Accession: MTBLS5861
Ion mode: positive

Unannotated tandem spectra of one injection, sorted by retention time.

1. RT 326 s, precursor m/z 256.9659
mz:91.0544 int:3;
mz:96.9967 int:2;
mz:98.9753 int:100;
mz:99.9793 int:2;
mz:113.9521 int:1;
mz:140.0031 int:1

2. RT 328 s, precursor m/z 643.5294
mz:121.1006 int:53;
mz:171.1232 int:58;
mz:217.1631 int:56;
mz:221.0924 int:65;
mz:261.2287 int:71;
mz:279.2311 int:80;
mz:329.1800 int:52;
mz:341.6592 int:62;
mz:349.2718 int:52;
mz:384.2657 int:62;
mz:439.3208 int:58;
mz:474.2260 int:51;
mz:479.2681 int:55;
mz:527.2097 int:57;
mz:543.2264 int:58;
mz:561.3691 int:76;
mz:582.2966 int:60;
mz:583.2233 int:75;
mz:585.3478 int:58;
mz:586.2984 int:64;
mz:608.3818 int:58;
mz:608.4488 int:74;
mz:615.3556 int:57;
mz:624.3957 int:100;
mz:624.4148 int:75;
mz:627.4035 int:52;
mz:629.3772 int:54;
mz:643.5358 int:79

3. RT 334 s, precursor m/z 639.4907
mz:313.2761 int:3;
mz:321.2110 int:19;
mz:322.2160 int:3;
mz:331.2111 int:1;
mz:337.2062 int:4;
mz:338.2090 int:3;
mz:339.2223 int:100;
mz:339.3495 int:1;
mz:340.2254 int:21;
mz:341.2260 int:4;
mz:343.2194 int:2;
mz:639.4908 int:60

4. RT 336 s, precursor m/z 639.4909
mz:85.0288 int:1;
mz:155.0875 int:1;
mz:163.1089 int:2;
mz:233.1289 int:1;
mz:257.1959 int:1;
mz:293.1491 int:1;
mz:313.2754 int:22;
mz:314.1279 int:2;
mz:314.2776 int:8;
mz:319.9396 int:1;
mz:321.2140 int:17;
mz:322.2154 int:3;
mz:323.2178 int:1;
mz:328.2561 int:1;
mz:337.2071 int:5;
mz:338.2114 int:2;
mz:339.1986 int:1;
mz:339.2221 int:100;
mz:340.2258 int:22;
mz:341.2271 int:5;
mz:341.2826 int:1;
mz:343.2155 int:5;
mz:403.1962 int:1;
mz:428.3001 int:2;
mz:575.4717 int:1;
mz:590.3431 int:1;
mz:606.3789 int:1;
mz:639.4896 int:64

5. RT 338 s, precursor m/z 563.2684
mz:109.1001 int:1;
mz:115.0530 int:1;
mz:124.9994 int:1;
mz:161.1301 int:1;
mz:184.0823 int:1;
mz:251.1092 int:1;
mz:488.3671 int:1;
mz:503.2364 int:1;
mz:504.2601 int:1;
mz:505.2583 int:1;
mz:563.2677 int:100

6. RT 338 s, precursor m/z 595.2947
mz:131.0742 int:2;
mz:136.1193 int:2;
mz:189.1640 int:2;
mz:213.1669 int:2;
mz:256.9687 int:2;
mz:317.2526 int:2;
mz:413.3464 int:2;
mz:414.9670 int:2;
mz:437.1927 int:4;
mz:455.3966 int:1;
mz:492.4172 int:2;
mz:497.2146 int:3;
mz:525.4670 int:1;
mz:535.2743 int:22;
mz:536.2758 int:5;
mz:536.2888 int:4;
mz:537.2792 int:4;
mz:539.3568 int:3;
mz:541.4758 int:1;
mz:559.4830 int:2;
mz:560.5000 int:2;
mz:567.2974 int:2;
mz:577.3867 int:2;
mz:578.3527 int:2;
mz:579.3751 int:2;
mz:580.3723 int:2;
mz:581.2790 int:2;
mz:595.2944 int:100

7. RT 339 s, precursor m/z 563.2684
mz:123.0462 int:1;
mz:135.1201 int:1;
mz:167.0796 int:1;
mz:177.0534 int:1;
mz:177.1645 int:1;
mz:184.0744 int:1;
mz:187.1484 int:1;
mz:211.8143 int:1;
mz:219.1747 int:1;
mz:225.9298 int:1;
mz:253.9639 int:1;
mz:275.0578 int:1;
mz:320.2571 int:1;
mz:363.1510 int:1;
mz:370.1369 int:1;
mz:399.0124 int:1;
mz:402.3106 int:1;
mz:411.1839 int:1;
mz:447.2391 int:1;
mz:448.2528 int:1;
mz:481.4254 int:1;
mz:489.2724 int:1;
mz:503.2487 int:1;
mz:521.2311 int:1;
mz:548.3314 int:1;
mz:548.3812 int:1;
mz:549.3663 int:1;
mz:563.2681 int:100

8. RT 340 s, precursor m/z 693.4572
mz:120.0820 int:51;
mz:121.1006 int:55;
mz:184.0726 int:100;
mz:187.1570 int:47;
mz:192.0989 int:63;
mz:218.1596 int:54;
mz:221.1441 int:58;
mz:224.1089 int:46;
mz:224.1662 int:47;
mz:237.1189 int:50;
mz:305.2246 int:46;
mz:313.2246 int:67;
mz:337.2335 int:48;
mz:338.2475 int:51;
mz:403.2300 int:47;
mz:539.3599 int:47;
mz:572.9326 int:46;
mz:575.3328 int:46;
mz:581.4402 int:56;
mz:591.4374 int:53;
mz:620.2098 int:56;
mz:637.4263 int:51;
mz:641.3899 int:50;
mz:657.4832 int:47;
mz:660.4845 int:57;
mz:675.4389 int:71;
mz:678.4522 int:46;
mz:693.4495 int:63

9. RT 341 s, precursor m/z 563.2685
mz:109.1031 int:1;
mz:121.0997 int:1;
mz:135.1143 int:1;
mz:137.0634 int:1;
mz:139.0285 int:1;
mz:139.1146 int:1;
mz:147.0414 int:1;
mz:184.0720 int:2;
mz:204.0888 int:1;
mz:249.9975 int:1;
mz:279.2349 int:1;
mz:337.2089 int:1;
mz:365.1535 int:1;
mz:380.2454 int:1;
mz:399.2926 int:1;
mz:431.2320 int:1;
mz:445.2407 int:1;
mz:447.2362 int:1;
mz:466.1793 int:1;
mz:504.2515 int:2;
mz:504.2780 int:1;
mz:505.2433 int:1;
mz:506.3790 int:1;
mz:525.3365 int:1;
mz:531.4158 int:1;
mz:549.2984 int:1;
mz:549.3184 int:1;
mz:563.2691 int:100

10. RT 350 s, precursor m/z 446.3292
mz:85.0293 int:19;
mz:91.0539 int:21;
mz:93.0688 int:20;
mz:106.0746 int:14;
mz:119.0847 int:17;
mz:131.0842 int:12;
mz:133.1006 int:22;
mz:135.0818 int:10;
mz:135.1164 int:19;
mz:144.1024 int:10;
mz:145.0280 int:12;
mz:145.1016 int:21;
mz:147.1163 int:28;
mz:155.0862 int:10;
mz:163.1483 int:14;
mz:168.0657 int:9;
mz:172.1202 int:12;
mz:173.1326 int:10;
mz:175.1469 int:13;
mz:177.0554 int:21;
mz:189.1706 int:10;
mz:192.1415 int:10;
mz:202.0983 int:9;
mz:316.1788 int:10;
mz:372.2983 int:12;
mz:387.3290 int:10;
mz:428.3407 int:10;
mz:446.3336 int:100

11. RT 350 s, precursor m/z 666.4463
mz:89.0595 int:4;
mz:111.0449 int:3;
mz:145.1224 int:8;
mz:155.0707 int:22;
mz:163.1343 int:8;
mz:173.0816 int:19;
mz:197.1176 int:3;
mz:217.1090 int:21;
mz:241.1448 int:5;
mz:273.1705 int:9;
mz:339.2935 int:3;
mz:345.1560 int:5;
mz:359.2448 int:72;
mz:360.2471 int:15;
mz:361.2489 int:4;
mz:371.2062 int:3;
mz:387.2070 int:5;
mz:431.2305 int:100;
mz:432.2327 int:28;
mz:433.2411 int:5;
mz:475.2570 int:13;
mz:476.2602 int:4;
mz:487.2926 int:40;
mz:488.2967 int:13;
mz:531.3196 int:79;
mz:532.3248 int:23;
mz:533.3302 int:6;
mz:666.4477 int:5

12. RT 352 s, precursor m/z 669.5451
mz:81.0715 int:27;
mz:133.1021 int:27;
mz:144.9888 int:38;
mz:155.0764 int:26;
mz:173.0810 int:36;
mz:184.0755 int:25;
mz:201.1248 int:45;
mz:279.2287 int:29;
mz:360.2504 int:33;
mz:361.2506 int:44;
mz:389.2964 int:25;
mz:397.3120 int:28;
mz:421.3680 int:25;
mz:431.2366 int:27;
mz:433.2395 int:96;
mz:434.2368 int:84;
mz:452.6925 int:25;
mz:476.2561 int:26;
mz:489.3003 int:24;
mz:490.3042 int:25;
mz:532.3293 int:31;
mz:533.3241 int:100;
mz:534.3309 int:37;
mz:538.3314 int:33;
mz:576.1843 int:27;
mz:615.4096 int:26;
mz:616.8544 int:36;
mz:637.4160 int:31

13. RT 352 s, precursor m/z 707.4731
mz:100.1139 int:24;
mz:147.0412 int:22;
mz:212.1003 int:23;
mz:263.2436 int:26;
mz:265.1631 int:21;
mz:275.2000 int:34;
mz:315.2346 int:21;
mz:330.2779 int:24;
mz:345.2271 int:26;
mz:401.1350 int:24;
mz:467.2623 int:23;
mz:477.3421 int:24;
mz:539.2584 int:21;
mz:542.8341 int:30;
mz:585.3619 int:26;
mz:587.0755 int:24;
mz:599.3640 int:24;
mz:607.1954 int:23;
mz:608.4480 int:21;
mz:614.4276 int:27;
mz:630.4143 int:23;
mz:634.4318 int:21;
mz:651.4061 int:21;
mz:653.5096 int:21;
mz:690.4802 int:22;
mz:692.3867 int:26;
mz:692.4468 int:40;
mz:707.4833 int:100

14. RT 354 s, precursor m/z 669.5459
mz:159.1228 int:59;
mz:174.0826 int:78;
mz:188.0362 int:64;
mz:196.1313 int:57;
mz:219.2208 int:56;
mz:259.2068 int:60;
mz:262.1879 int:78;
mz:308.2562 int:62;
mz:325.0176 int:70;
mz:335.2471 int:80;
mz:339.2296 int:55;
mz:389.2600 int:57;
mz:430.1859 int:78;
mz:432.2259 int:96;
mz:433.2457 int:100;
mz:455.8593 int:65;
mz:472.3077 int:57;
mz:506.3677 int:57;
mz:534.3302 int:67;
mz:597.4214 int:59;
mz:612.2259 int:60;
mz:613.3178 int:61;
mz:637.3594 int:58;
mz:651.4528 int:61;
mz:651.4862 int:57;
mz:654.5310 int:62;
mz:655.4168 int:88;
mz:655.5019 int:70

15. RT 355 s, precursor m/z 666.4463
mz:155.0711 int:24;
mz:157.0864 int:4;
mz:159.1177 int:5;
mz:163.1327 int:9;
mz:173.0815 int:17;
mz:174.0829 int:6;
mz:179.1070 int:6;
mz:184.0748 int:9;
mz:217.1113 int:17;
mz:241.1437 int:5;
mz:273.1746 int:4;
mz:345.1600 int:9;
mz:359.2447 int:64;
mz:360.2482 int:13;
mz:361.2490 int:3;
mz:371.2089 int:4;
mz:431.2292 int:100;
mz:432.2345 int:19;
mz:433.2375 int:6;
mz:475.2585 int:11;
mz:476.2595 int:4;
mz:487.2935 int:40;
mz:488.3011 int:7;
mz:531.3198 int:70;
mz:532.3224 int:34;
mz:537.4216 int:4;
mz:630.4861 int:5;
mz:666.4473 int:9

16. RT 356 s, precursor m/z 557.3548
mz:95.0854 int:55;
mz:104.1116 int:33;
mz:118.0845 int:35;
mz:128.0644 int:63;
mz:147.1189 int:100;
mz:155.0143 int:41;
mz:161.1347 int:34;
mz:174.1315 int:44;
mz:175.1482 int:32;
mz:184.0730 int:51;
mz:217.1655 int:36;
mz:239.1503 int:34;
mz:257.2288 int:31;
mz:275.2033 int:44;
mz:293.2275 int:70;
mz:294.1511 int:48;
mz:299.2657 int:95;
mz:323.2895 int:37;
mz:329.1612 int:32;
mz:337.2718 int:42;
mz:367.2814 int:40;
mz:409.3395 int:33;
mz:435.2395 int:32;
mz:439.2403 int:32;
mz:455.1955 int:60;
mz:460.2516 int:43;
mz:483.3326 int:39;
mz:545.2875 int:41

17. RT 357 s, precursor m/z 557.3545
mz:119.0866 int:70;
mz:126.0247 int:52;
mz:129.0659 int:43;
mz:145.1026 int:67;
mz:155.0145 int:65;
mz:157.1098 int:45;
mz:175.1493 int:45;
mz:213.0195 int:72;
mz:221.1471 int:47;
mz:236.1141 int:54;
mz:321.2225 int:39;
mz:334.3305 int:41;
mz:337.2722 int:100;
mz:385.2750 int:83;
mz:388.1878 int:41;
mz:402.3508 int:46;
mz:427.1237 int:45;
mz:437.2225 int:58;
mz:438.2443 int:59;
mz:455.1874 int:75;
mz:469.1808 int:78;
mz:487.3106 int:44;
mz:500.3462 int:69;
mz:525.3981 int:46;
mz:526.2653 int:56;
mz:541.3586 int:40;
mz:542.3661 int:64;
mz:542.3971 int:44

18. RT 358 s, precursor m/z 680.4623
mz:89.0601 int:4;
mz:111.0466 int:5;
mz:145.1222 int:8;
mz:155.0709 int:35;
mz:156.0718 int:5;
mz:163.1331 int:10;
mz:173.0809 int:35;
mz:174.0860 int:5;
mz:211.1346 int:5;
mz:217.1090 int:28;
mz:218.1119 int:5;
mz:255.1631 int:14;
mz:273.1717 int:10;
mz:317.1975 int:6;
mz:345.1572 int:12;
mz:401.2146 int:6;
mz:427.2390 int:4;
mz:445.2452 int:100;
mz:446.2504 int:24;
mz:447.2502 int:6;
mz:489.2742 int:9;
mz:490.2791 int:7;
mz:501.3077 int:34;
mz:502.3104 int:13;
mz:545.3355 int:85;
mz:546.3409 int:35;
mz:547.3373 int:5;
mz:680.4614 int:14

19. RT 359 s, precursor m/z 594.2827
mz:184.0743 int:4;
mz:337.2748 int:3;
mz:460.2238 int:1;
mz:461.2328 int:2;
mz:462.2514 int:1;
mz:505.2245 int:1;
mz:506.2300 int:1;
mz:533.2578 int:23;
mz:534.2620 int:12;
mz:535.2689 int:5;
mz:536.2852 int:1;
mz:557.3551 int:5;
mz:564.2382 int:1;
mz:594.2827 int:100

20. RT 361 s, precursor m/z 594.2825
mz:184.0750 int:4;
mz:337.2764 int:2;
mz:447.2270 int:1;
mz:460.2258 int:1;
mz:461.2345 int:2;
mz:492.2553 int:1;
mz:505.2367 int:1;
mz:533.2576 int:23;
mz:534.2618 int:12;
mz:535.2652 int:3;
mz:557.3575 int:2;
mz:594.2824 int:100

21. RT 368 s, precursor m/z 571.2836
mz:89.0595 int:3;
mz:107.0505 int:4;
mz:133.0998 int:3;
mz:135.0807 int:42;
mz:136.0832 int:5;
mz:166.0861 int:4;
mz:187.1461 int:3;
mz:206.1183 int:21;
mz:207.1221 int:5;
mz:217.1964 int:9;
mz:227.2061 int:4;
mz:235.2083 int:3;
mz:251.1427 int:7;
mz:295.1331 int:31;
mz:296.1427 int:9;
mz:313.2734 int:15;
mz:345.1886 int:35;
mz:346.1904 int:13;
mz:389.1767 int:36;
mz:390.1844 int:16;
mz:460.2141 int:100;
mz:461.2179 int:37;
mz:462.2217 int:7;
mz:480.2785 int:3;
mz:537.4363 int:3;
mz:554.2565 int:11;
mz:555.2599 int:6;
mz:557.4605 int:4

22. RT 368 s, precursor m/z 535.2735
mz:84.0836 int:1;
mz:95.0850 int:1;
mz:133.0849 int:1;
mz:184.0758 int:4;
mz:194.9928 int:1;
mz:256.9696 int:1;
mz:317.1758 int:2;
mz:355.0060 int:1;
mz:362.3044 int:2;
mz:409.3417 int:1;
mz:417.1732 int:3;
mz:429.3573 int:2;
mz:462.2459 int:1;
mz:463.2864 int:3;
mz:475.1704 int:14;
mz:475.3155 int:1;
mz:476.1761 int:4;
mz:476.2601 int:3;
mz:477.1809 int:1;
mz:478.2219 int:3;
mz:480.3842 int:1;
mz:506.2297 int:2;
mz:507.2791 int:2;
mz:508.2843 int:1;
mz:518.4441 int:2;
mz:519.4177 int:6;
mz:520.4208 int:2;
mz:535.2733 int:100

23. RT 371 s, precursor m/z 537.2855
mz:83.0858 int:3;
mz:89.0603 int:3;
mz:95.0842 int:3;
mz:98.9845 int:13;
mz:109.0275 int:4;
mz:129.0996 int:3;
mz:135.0838 int:5;
mz:137.1343 int:4;
mz:151.1504 int:3;
mz:153.0656 int:4;
mz:155.0107 int:43;
mz:184.0732 int:4;
mz:218.1542 int:3;
mz:243.0277 int:3;
mz:257.2539 int:3;
mz:258.1445 int:3;
mz:313.2760 int:100;
mz:314.2783 int:17;
mz:411.3551 int:3;
mz:417.1797 int:3;
mz:476.1757 int:4;
mz:480.3880 int:3;
mz:500.4208 int:4;
mz:501.4075 int:5;
mz:505.3782 int:3;
mz:519.4217 int:11;
mz:521.4376 int:3;
mz:537.2853 int:9

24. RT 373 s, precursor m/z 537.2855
mz:80.9735 int:4;
mz:83.0849 int:3;
mz:97.1010 int:3;
mz:98.9851 int:8;
mz:109.0286 int:3;
mz:109.0999 int:3;
mz:135.0812 int:6;
mz:152.1509 int:3;
mz:155.0108 int:49;
mz:173.0961 int:3;
mz:189.1672 int:4;
mz:207.0867 int:3;
mz:225.0181 int:5;
mz:258.1470 int:3;
mz:313.2750 int:100;
mz:314.2798 int:20;
mz:315.2812 int:5;
mz:379.1636 int:3;
mz:383.2897 int:3;
mz:411.3675 int:3;
mz:417.1734 int:3;
mz:484.3943 int:3;
mz:518.4283 int:5;
mz:519.4270 int:12;
mz:520.4164 int:2;
mz:520.4349 int:3;
mz:521.3669 int:3;
mz:537.2870 int:8

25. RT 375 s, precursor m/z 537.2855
mz:93.0725 int:4;
mz:98.9853 int:15;
mz:109.1015 int:8;
mz:135.0801 int:5;
mz:136.9303 int:6;
mz:155.0098 int:38;
mz:156.0166 int:8;
mz:159.1160 int:4;
mz:184.0737 int:13;
mz:229.1451 int:5;
mz:239.2394 int:6;
mz:313.2754 int:100;
mz:314.2800 int:26;
mz:315.2805 int:5;
mz:349.3306 int:4;
mz:412.3209 int:6;
mz:417.1740 int:28;
mz:418.1794 int:4;
mz:429.3487 int:4;
mz:465.3664 int:7;
mz:466.3757 int:4;
mz:478.2294 int:14;
mz:502.4134 int:4;
mz:509.2889 int:4;
mz:519.4156 int:22;
mz:520.4201 int:6;
mz:521.4169 int:6;
mz:537.2924 int:60

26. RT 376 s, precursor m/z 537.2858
mz:95.0872 int:1;
mz:104.1110 int:2;
mz:155.0115 int:6;
mz:159.1176 int:2;
mz:161.9615 int:2;
mz:173.1353 int:1;
mz:184.0754 int:3;
mz:227.1794 int:1;
mz:313.2759 int:12;
mz:314.2811 int:4;
mz:348.3295 int:1;
mz:379.1602 int:2;
mz:417.1734 int:16;
mz:418.1770 int:3;
mz:429.3455 int:1;
mz:437.2711 int:2;
mz:449.2342 int:2;
mz:465.3041 int:1;
mz:478.2246 int:5;
mz:479.2299 int:1;
mz:482.3284 int:1;
mz:502.4136 int:1;
mz:508.2952 int:1;
mz:509.2954 int:6;
mz:510.2933 int:1;
mz:519.4240 int:5;
mz:520.4255 int:3;
mz:537.2890 int:100

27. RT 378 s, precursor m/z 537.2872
mz:121.1021 int:1;
mz:155.0099 int:1;
mz:184.0723 int:1;
mz:313.2758 int:3;
mz:314.2775 int:1;
mz:379.1580 int:3;
mz:393.3506 int:1;
mz:417.1735 int:10;
mz:418.1805 int:1;
mz:435.2522 int:1;
mz:436.2594 int:1;
mz:437.2700 int:3;
mz:439.1648 int:1;
mz:449.2338 int:1;
mz:464.2615 int:1;
mz:478.2274 int:3;
mz:479.2383 int:1;
mz:482.3266 int:1;
mz:508.2491 int:1;
mz:508.2819 int:1;
mz:509.2547 int:1;
mz:509.2945 int:5;
mz:510.2994 int:1;
mz:518.4324 int:1;
mz:519.4176 int:2;
mz:520.4165 int:2;
mz:522.4020 int:1;
mz:537.2890 int:100

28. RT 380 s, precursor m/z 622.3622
mz:89.0599 int:19;
mz:135.0811 int:67;
mz:136.0837 int:12;
mz:145.1228 int:21;
mz:179.0713 int:14;
mz:299.1288 int:34;
mz:300.1723 int:4;
mz:325.1418 int:4;
mz:343.1204 int:100;
mz:344.1231 int:25;
mz:345.1244 int:5;
mz:387.1445 int:12;
mz:399.1804 int:6;
mz:405.1581 int:10;
mz:406.1612 int:7;
mz:431.1729 int:35;
mz:432.1722 int:5;
mz:432.1890 int:5;
mz:487.2369 int:19;
mz:488.2371 int:5;
mz:493.2104 int:67;
mz:494.2142 int:22;
mz:495.2267 int:7;
mz:523.2321 int:6;
mz:549.2755 int:12;
mz:550.2743 int:8;
mz:551.2750 int:4;
mz:568.3515 int:4

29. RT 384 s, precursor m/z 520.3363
mz:86.0960 int:4;
mz:104.1073 int:46;
mz:105.1105 int:3;
mz:125.0002 int:6;
mz:163.0162 int:1;
mz:166.0636 int:2;
mz:184.0750 int:100;
mz:184.1288 int:4;
mz:184.1599 int:2;
mz:184.1757 int:2;
mz:184.1906 int:1;
mz:184.2073 int:2;
mz:185.0771 int:13;
mz:186.0780 int:2;
mz:258.1125 int:2;
mz:337.2753 int:2;
mz:443.2592 int:3;
mz:502.3325 int:29;
mz:503.3356 int:9;
mz:504.3388 int:2;
mz:520.3431 int:22

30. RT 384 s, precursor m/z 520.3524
mz:86.0963 int:5;
mz:104.1073 int:46;
mz:105.1108 int:3;
mz:125.0004 int:6;
mz:166.0633 int:1;
mz:184.0750 int:100;
mz:184.1288 int:3;
mz:184.1599 int:2;
mz:184.1757 int:2;
mz:184.1906 int:1;
mz:184.2072 int:2;
mz:185.0772 int:12;
mz:186.0781 int:2;
mz:258.1115 int:2;
mz:337.2760 int:2;
mz:443.2584 int:2;
mz:502.3322 int:28;
mz:503.3353 int:9;
mz:504.3389 int:2
